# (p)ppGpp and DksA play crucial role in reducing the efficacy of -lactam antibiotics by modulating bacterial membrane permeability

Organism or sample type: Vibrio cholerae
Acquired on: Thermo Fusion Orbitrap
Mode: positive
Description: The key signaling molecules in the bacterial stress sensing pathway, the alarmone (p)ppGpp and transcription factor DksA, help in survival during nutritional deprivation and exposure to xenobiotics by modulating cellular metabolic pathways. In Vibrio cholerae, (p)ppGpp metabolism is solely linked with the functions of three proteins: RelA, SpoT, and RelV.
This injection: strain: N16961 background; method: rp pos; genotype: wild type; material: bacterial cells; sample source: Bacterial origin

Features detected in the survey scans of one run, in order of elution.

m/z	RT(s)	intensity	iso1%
733.5209	672	1.6e4	-
326.3418	672	1.5e4	-
233.1900	672	1.1e4	-
966.3928	672	9.6e3	-
842.4979	674	4.8e4	-
459.1861	674	2.9e4	-
523.2343	674	2.8e4	-
529.2512	674	2.8e4	-
639.5662	676	4.6e4	48
358.2411	676	4.6e4	-
443.2139	676	4.2e4	-
949.6571	676	1.3e4	-
339.2507	676	1.3e4	-
764.5410	676	1.2e4	-
766.5293	676	1.1e4	-
966.1431	676	9.6e3	-
312.3262	677	4.3e4	-
457.1931	677	2.2e4	-
508.5817	677	1.6e4	-
700.4525	677	1.4e4	-
427.2364	677	1.4e4	-
459.2630	677	1.3e4	-
675.5657	677	1.3e4	-
288.2251	677	9.7e3	-
496.3845	679	4.4e4	-
540.4105	679	4.2e4	-
702.5362	679	3.5e4	-
597.4576	679	2.9e4	-
751.5179	679	2.8e4	-
501.3399	679	2.6e4	-
707.4910	679	2.3e4	-
454.4256	679	2.3e4	-
641.4840	679	1.8e4	-
449.2313	679	1.5e4	-
445.2468	679	1.4e4	-
461.1868	679	1.4e4	-
603.5351	679	1.1e4	-
225.2213	679	9.0e3	-
553.4312	681	4.9e4	-
411.1878	681	4.3e4	-
